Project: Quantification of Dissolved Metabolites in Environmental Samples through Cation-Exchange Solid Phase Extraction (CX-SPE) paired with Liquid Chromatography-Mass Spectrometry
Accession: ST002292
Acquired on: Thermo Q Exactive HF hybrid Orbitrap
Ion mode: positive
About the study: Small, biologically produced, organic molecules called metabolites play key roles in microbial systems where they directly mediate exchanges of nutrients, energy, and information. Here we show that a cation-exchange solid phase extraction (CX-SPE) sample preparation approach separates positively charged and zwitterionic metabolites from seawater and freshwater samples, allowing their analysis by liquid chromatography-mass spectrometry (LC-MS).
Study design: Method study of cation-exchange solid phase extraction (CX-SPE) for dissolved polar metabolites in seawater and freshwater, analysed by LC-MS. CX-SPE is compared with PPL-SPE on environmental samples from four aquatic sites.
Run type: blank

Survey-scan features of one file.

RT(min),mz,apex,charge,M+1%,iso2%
6.09,185.129,1.6e4,-,-,-
6.10,252.138,2.5e4,-,-,-
6.10,314.180,2.0e4,-,-,-
6.10,416.215,2.0e4,-,-,-
6.12,211.108,2.7e4,-,-,-
6.12,244.264,2.4e4,-,-,-
6.12,258.243,2.4e4,-,-,-
6.12,401.208,2.0e4,-,-,-
6.12,393.292,2.0e4,-,-,-
6.12,164.119,1.6e4,-,-,-
6.12,363.192,1.6e4,-,-,-
6.14,420.121,1.0e5,-,-,-
6.14,126.078,3.8e4,-,-,-
6.14,406.204,2.7e4,-,-,-
6.14,149.014,2.2e4,-,-,-
6.14,152.119,1.7e4,-,-,-
6.14,135.067,1.6e4,-,-,-
6.15,229.199,3.0e4,-,-,-
6.15,139.098,2.5e4,-,-,-
6.15,216.124,2.3e4,-,-,-
6.15,113.084,2.2e4,-,-,-
6.15,328.203,1.8e4,-,-,-
6.15,392.193,1.8e4,-,-,-
6.15,504.123,1.8e4,-,-,-
6.17,343.296,5.9e4,-,-,-
6.17,163.123,1.9e4,-,-,-
6.17,436.343,1.9e4,-,-,-
6.17,344.229,1.7e4,-,-,-
6.17,168.102,1.7e4,-,-,-
6.17,237.124,1.7e4,-,-,-
6.17,95.050,1.6e4,-,-,-
6.18,151.033,2.3e4,-,-,-
6.18,286.202,2.3e4,-,-,-
6.18,136.076,2.2e4,-,-,-
6.18,180.113,2.1e4,-,-,-
6.18,297.050,2.0e4,-,-,-
6.18,177.114,2.0e4,-,-,-
6.18,308.197,1.9e4,-,-,-
6.18,121.076,1.7e4,-,-,-
6.18,663.454,1.7e4,-,-,-
6.20,222.113,3.5e4,-,-,-
6.20,108.081,2.1e4,-,-,-
6.20,283.166,1.8e4,-,-,-
6.20,82.066,1.8e4,-,-,-
6.20,180.109,1.6e4,-,-,-
6.20,217.089,1.6e4,-,-,-
6.20,202.217,1.6e4,-,-,-
6.21,358.163,3.8e4,-,-,-
6.21,207.124,2.5e4,-,-,-
6.21,370.234,2.0e4,-,-,-
6.21,141.114,1.9e4,-,-,-
6.21,137.082,1.9e4,-,-,-
6.21,434.040,1.9e4,-,-,-
6.21,212.165,1.9e4,-,-,-
6.21,220.170,1.6e4,-,-,-
6.21,381.178,1.6e4,-,-,-
6.23,286.249,4.2e4,-,-,-
6.23,416.374,1.5e4,-,-,-
6.25,126.078,2.6e4,-,-,-
6.25,246.134,2.4e4,-,-,-
6.25,94.053,1.9e4,-,-,-
6.25,316.176,1.9e4,-,-,-
6.25,226.211,1.9e4,-,-,-
6.25,216.124,1.9e4,-,-,-
6.26,210.185,1.6e4,-,-,-
6.29,194.129,2.3e4,-,-,-
6.29,165.139,1.7e4,-,-,-
6.29,181.109,1.7e4,-,-,-
6.29,115.051,1.7e4,-,-,-
6.31,114.067,4.2e4,-,-,-
6.31,114.055,3.8e4,-,-,-
6.31,467.147,3.3e4,-,-,-
6.31,240.143,2.3e4,-,-,-
6.31,158.097,2.3e4,-,-,-
6.31,184.170,1.9e4,-,-,-
6.31,506.040,1.8e4,-,-,-
6.31,225.123,1.8e4,-,-,-
6.31,222.076,1.8e4,-,-,-
6.31,392.192,1.8e4,-,-,-
6.31,388.197,1.6e4,-,-,-
6.32,195.028,1.0e5,-,-,-
6.32,503.125,7.9e4,-,-,-
6.32,137.108,3.1e4,-,-,-
6.32,371.327,2.2e4,-,-,-
6.32,198.113,2.0e4,-,-,-
6.32,393.291,1.8e4,-,-,-
6.32,453.191,1.6e4,-,-,-
6.32,167.155,1.6e4,-,-,-
6.34,225.033,7.8e4,-,-,-
6.34,126.077,3.2e4,-,-,-
6.34,551.211,2.4e4,-,-,-
6.34,127.051,2.3e4,-,-,-
6.34,175.018,2.3e4,-,-,-
6.34,150.092,2.2e4,-,-,-
6.34,161.096,2.1e4,-,-,-
6.34,170.097,1.8e4,-,-,-
6.34,146.118,1.8e4,-,-,-
6.34,244.118,1.7e4,-,-,-
6.36,340.123,3.4e4,-,-,-
6.36,216.096,2.6e4,-,-,-
6.36,416.374,2.1e4,-,-,-
6.36,216.067,2.1e4,-,-,-
6.36,173.071,1.9e4,-,-,-
6.36,132.056,1.6e4,-,-,-
6.36,111.081,1.6e4,-,-,-
6.37,105.045,1.1e5,-,-,-
6.37,178.987,1.9e4,-,-,-
6.39,318.301,2.4e4,-,-,-
6.39,138.055,1.9e4,-,-,-
6.39,616.265,1.8e4,-,-,-
6.39,240.123,1.6e4,-,-,-
6.40,67.030,2.1e4,-,-,-
6.42,105.045,1.1e5,-,-,-
6.42,126.086,3.3e4,-,-,-
6.42,217.107,2.6e4,-,-,-
6.42,452.322,2.4e4,-,-,-
6.42,280.170,2.0e4,-,-,-
6.42,94.053,1.7e4,-,-,-
6.43,135.044,2.4e4,-,-,-
6.43,164.107,2.1e4,-,-,-
6.43,209.013,1.7e4,-,-,-
6.45,185.165,6.3e4,-,-,-
6.45,474.145,5.1e4,-,-,-
6.45,224.100,2.4e4,-,-,-
6.45,191.129,1.7e4,-,-,-
6.45,310.311,1.5e4,-,-,-
6.45,182.191,1.5e4,-,-,-
6.46,188.129,2.4e4,-,-,-
6.46,174.113,1.5e4,-,-,-
6.48,275.278,3.4e4,-,-,-
6.48,177.114,2.0e4,-,-,-
6.48,82.066,1.9e4,-,-,-
6.48,89.080,1.6e4,-,-,-
6.48,275.104,1.6e4,-,-,-
6.50,227.266,2.3e4,-,-,-
6.50,314.180,2.2e4,-,-,-
6.50,444.168,2.0e4,-,-,-
6.50,258.243,1.9e4,-,-,-
6.50,335.159,1.8e4,-,-,-
6.51,87.092,1.1e5,-,-,-
6.51,162.103,3.3e4,-,-,-
6.51,475.144,3.0e4,-,-,-
6.51,369.102,2.3e4,-,-,-
6.51,149.060,2.0e4,-,-,-
6.51,113.084,1.9e4,-,-,-
6.51,235.913,1.9e4,-,-,-
6.51,319.055,1.8e4,-,-,-
6.51,132.056,1.7e4,-,-,-
6.53,445.667,3.6e4,-,-,-
6.53,153.102,2.9e4,-,-,-
6.53,156.102,2.1e4,-,-,-
6.53,209.129,1.9e4,-,-,-
6.53,144.081,1.9e4,-,-,-
6.53,218.212,1.9e4,-,-,-
6.54,505.121,2.9e4,-,-,-
6.54,277.155,2.3e4,-,-,-
6.54,164.093,2.0e4,-,-,-
6.56,132.066,2.5e4,-,-,-
6.56,397.398,1.6e4,-,-,-
6.57,136.051,3.3e4,-,-,-
6.57,167.154,1.5e4,-,-,-
6.59,656.254,8.0e4,1,38,-
6.59,550.710,3.6e4,-,-,-
6.59,170.118,2.7e4,-,-,-
6.59,536.165,1.9e4,-,-,-
6.59,61.068,1.5e4,-,-,-
6.61,461.140,4.8e4,-,-,-
6.61,579.689,2.7e4,-,-,-
6.61,100.087,2.6e4,-,-,-
6.61,368.601,2.3e4,-,-,-
6.61,235.108,1.9e4,-,-,-
6.61,105.034,1.6e4,-,-,-
6.62,105.045,1.1e5,-,-,-
6.62,109.102,2.2e4,-,-,-
6.62,406.190,1.7e4,-,-,-
6.62,211.108,1.5e4,-,-,-
6.64,447.160,7.1e4,-,-,-
6.64,336.148,5.6e4,-,-,-
6.64,394.190,4.1e4,-,-,-
6.64,504.125,3.2e4,-,-,-
6.64,120.056,2.4e4,-,-,-
6.64,163.087,2.1e4,-,-,-
6.64,216.067,2.1e4,-,-,-
6.64,393.291,2.1e4,-,-,-
6.64,134.097,2.0e4,-,-,-
6.64,121.040,2.0e4,-,-,-
6.64,207.124,1.8e4,-,-,-
6.64,184.097,1.8e4,-,-,-
6.64,82.053,1.7e4,-,-,-
6.64,256.264,1.5e4,-,-,-
6.65,210.074,9.3e4,-,-,-
6.67,189.095,2.9e4,-,-,-
6.67,136.076,2.4e4,-,-,-
6.67,244.118,2.1e4,-,-,-
6.68,170.081,3.2e4,-,-,-
6.68,371.229,2.3e4,-,-,-
6.68,318.301,1.9e4,-,-,-
6.68,226.054,1.7e4,-,-,-
6.70,189.114,3.6e4,-,-,-
6.70,163.050,2.7e4,-,-,-
6.72,229.199,2.4e4,-,-,-
6.72,94.053,2.1e4,-,-,-
6.72,181.109,1.8e4,-,-,-
6.73,180.033,2.8e4,-,-,-
6.73,246.145,2.6e4,-,-,-
6.73,372.962,2.4e4,-,-,-
6.73,88.022,2.2e4,-,-,-
6.73,108.081,1.9e4,-,-,-
6.73,212.324,1.5e4,-,-,-
6.75,438.180,3.7e4,-,-,-
6.75,669.159,3.2e4,-,-,-
6.75,164.093,2.0e4,-,-,-
6.75,67.030,2.0e4,-,-,-
6.75,212.165,1.9e4,-,-,-
6.75,315.218,1.7e4,-,-,-
6.75,85.040,1.6e4,-,-,-
6.76,91.042,2.0e4,-,-,-
6.76,149.060,1.8e4,-,-,-
6.76,879.245,1.5e4,-,-,-
6.78,105.045,9.9e4,-,-,-
6.78,131.163,3.4e4,-,-,-
6.78,245.113,3.1e4,-,-,-
6.78,140.071,2.5e4,-,-,-
6.78,370.234,2.3e4,-,-,-
6.78,458.072,2.3e4,-,-,-
6.78,540.536,2.0e4,-,-,-
6.78,121.076,1.9e4,-,-,-
6.79,668.157,1.0e5,-,-,-
6.79,505.222,5.8e4,-,-,-
6.79,668.658,2.8e4,-,-,-
6.79,277.155,2.2e4,-,-,-
6.79,222.149,2.2e4,-,-,-
6.79,126.055,2.0e4,-,-,-
6.79,167.045,1.8e4,-,-,-
6.81,662.205,2.8e4,-,-,-
6.81,562.613,2.6e4,-,-,-
6.81,224.100,2.3e4,-,-,-
6.81,370.075,2.1e4,-,-,-
6.81,227.261,2.1e4,-,-,-
6.81,95.050,2.1e4,-,-,-
6.81,288.145,2.0e4,-,-,-
6.81,224.092,1.9e4,-,-,-
6.81,290.073,1.9e4,-,-,-
6.81,468.972,1.9e4,-,-,-
6.81,261.955,1.9e4,-,-,-
6.82,261.160,2.9e4,-,-,-
6.82,212.901,2.8e4,-,-,-
6.82,141.102,2.0e4,-,-,-
6.82,160.108,1.7e4,-,-,-
6.82,393.291,1.7e4,-,-,-
6.84,506.206,3.9e4,-,-,-
6.84,680.061,3.5e4,-,-,-
6.84,137.046,2.8e4,-,-,-
6.84,202.017,2.0e4,-,-,-
6.84,416.215,1.7e4,-,-,-
6.84,184.108,1.7e4,-,-,-
6.84,303.940,1.5e4,-,-,-
6.86,287.008,1.1e5,-,-,-
6.86,424.187,1.1e5,-,-,-
6.86,556.661,4.1e4,-,-,-
6.86,382.201,3.1e4,-,-,-
6.86,446.990,2.4e4,-,-,-
6.86,84.045,2.3e4,-,-,-
6.86,646.175,2.2e4,-,-,-
6.86,331.187,2.2e4,-,-,-
6.86,674.109,2.1e4,-,-,-
6.86,173.071,2.0e4,-,-,-
6.86,164.118,1.5e4,-,-,-
6.87,126.077,3.5e4,-,-,-
6.87,451.117,2.7e4,-,-,-
6.87,371.327,2.0e4,-,-,-
6.89,168.029,2.6e4,-,-,-
6.89,225.123,1.7e4,-,-,-
6.92,207.124,1.9e4,-,-,-
6.92,564.260,1.7e4,-,-,-
6.93,90.056,2.6e4,-,-,-
6.93,167.082,2.2e4,-,-,-
6.93,109.102,2.2e4,-,-,-
6.93,317.171,2.1e4,-,-,-
6.95,162.113,4.7e4,-,-,-
6.95,294.134,2.2e4,-,-,-
6.96,406.057,1.9e4,-,-,-
6.96,108.056,1.9e4,-,-,-
6.96,164.093,1.8e4,-,-,-
6.98,105.045,9.9e4,-,-,-
6.98,127.051,1.9e4,-,-,-
6.98,158.097,1.8e4,-,-,-
6.98,105.034,1.8e4,-,-,-
6.98,115.095,1.7e4,-,-,-
7.00,209.013,2.1e4,-,-,-
7.00,188.129,1.9e4,-,-,-
7.00,185.165,1.7e4,-,-,-
7.01,136.076,2.0e4,-,-,-
7.01,181.109,1.7e4,-,-,-
7.03,412.390,9.5e4,-,-,-
7.03,120.081,1.9e4,-,-,-
7.04,126.078,3.7e4,-,-,-
7.04,82.946,1.7e4,-,-,-
7.06,226.211,2.6e4,-,-,-
7.06,156.102,2.1e4,-,-,-
7.06,140.107,1.9e4,-,-,-
7.06,399.972,1.8e4,-,-,-
7.06,352.047,1.7e4,-,-,-
7.06,460.270,1.6e4,-,-,-
7.07,198.113,2.0e4,-,-,-
7.07,224.092,1.8e4,-,-,-
7.07,540.535,1.8e4,-,-,-
7.07,94.053,1.5e4,-,-,-
7.09,105.045,9.9e4,-,-,-
7.09,257.151,7.5e4,-,-,-
7.09,466.991,2.4e4,-,-,-
7.09,431.287,2.1e4,-,-,-
7.09,373.234,2.1e4,-,-,-
7.09,371.229,1.9e4,-,-,-
7.10,244.118,1.9e4,-,-,-
7.10,315.218,1.7e4,-,-,-
7.12,397.399,1.7e4,-,-,-
7.12,335.159,1.7e4,-,-,-
7.14,181.034,3.4e4,-,-,-
7.14,391.190,3.2e4,-,-,-
7.14,127.062,1.8e4,-,-,-
7.15,148.097,2.9e4,-,-,-
7.15,235.108,2.1e4,-,-,-
7.15,91.042,2.0e4,-,-,-
7.15,167.118,2.0e4,-,-,-
7.15,659.288,1.8e4,-,-,-
7.15,108.081,1.6e4,-,-,-
7.15,304.176,1.5e4,-,-,-
7.17,105.045,1.1e5,-,-,-
7.17,78.956,2.5e4,-,-,-
7.17,297.160,2.2e4,-,-,-
7.17,158.118,2.2e4,-,-,-
7.17,237.076,2.2e4,-,-,-
7.17,180.109,2.0e4,-,-,-
7.17,194.129,1.9e4,-,-,-
7.17,100.040,1.8e4,-,-,-
7.17,226.054,1.6e4,-,-,-
7.18,154.098,1.0e5,-,-,-
7.18,412.390,9.3e4,-,-,-
7.18,129.103,7.7e4,-,-,-
7.18,151.098,7.6e4,-,-,-
7.18,102.067,5.3e4,-,-,-
7.18,354.337,5.3e4,-,-,-
7.18,178.108,4.5e4,-,-,-
7.18,117.066,4.0e4,-,-,-
7.18,100.087,3.8e4,-,-,-
7.18,139.098,3.5e4,-,-,-
7.18,202.108,3.2e4,-,-,-
7.18,134.072,3.1e4,-,-,-
7.18,101.108,3.1e4,-,-,-
7.18,153.077,3.0e4,-,-,-
7.18,180.113,2.8e4,-,-,-
7.18,170.093,2.8e4,-,-,-
7.18,155.082,2.8e4,-,-,-
7.18,177.114,2.7e4,-,-,-
7.18,216.124,2.4e4,-,-,-
7.18,141.102,2.3e4,-,-,-
7.18,170.129,2.3e4,-,-,-
7.18,113.084,2.1e4,-,-,-
7.18,345.181,1.9e4,-,-,-
7.18,318.301,1.8e4,-,-,-
7.18,256.264,1.8e4,-,-,-
7.20,152.071,3.5e4,-,-,-
7.20,117.103,2.2e4,-,-,-
7.20,250.942,2.0e4,-,-,-
7.20,233.112,1.7e4,-,-,-
7.20,151.033,1.6e4,-,-,-
7.21,251.223,2.3e4,-,-,-
7.21,115.051,1.6e4,-,-,-
7.21,212.323,1.5e4,-,-,-
7.23,680.480,2.2e4,-,-,-
7.23,447.692,1.7e4,-,-,-
7.25,222.113,1.8e4,-,-,-
7.25,429.279,1.7e4,-,-,-
7.25,140.959,1.6e4,-,-,-
7.26,76.076,8.8e4,-,-,-
7.26,126.077,3.8e4,-,-,-
7.26,338.161,3.1e4,-,-,-
7.28,456.156,2.9e4,-,-,-
7.28,166.050,2.1e4,-,-,-
7.28,170.129,1.8e4,-,-,-
7.28,658.251,1.8e4,-,-,-
7.28,349.994,1.7e4,-,-,-
7.29,340.620,2.7e4,-,-,-
7.29,261.160,2.1e4,-,-,-
7.29,82.053,1.9e4,-,-,-
7.29,163.087,1.9e4,-,-,-
7.31,136.022,7.9e4,-,-,-
7.31,229.155,5.8e4,-,-,-
7.31,396.169,5.2e4,-,-,-
7.31,551.709,2.7e4,-,-,-
7.31,462.143,2.6e4,-,-,-
7.31,659.288,2.2e4,-,-,-
7.31,189.020,2.0e4,-,-,-
7.31,580.190,1.9e4,-,-,-
7.31,140.107,1.8e4,-,-,-
7.31,427.155,1.8e4,-,-,-
7.31,477.227,1.7e4,-,-,-
7.32,112.062,5.3e4,-,-,-
7.32,120.081,3.0e4,-,-,-
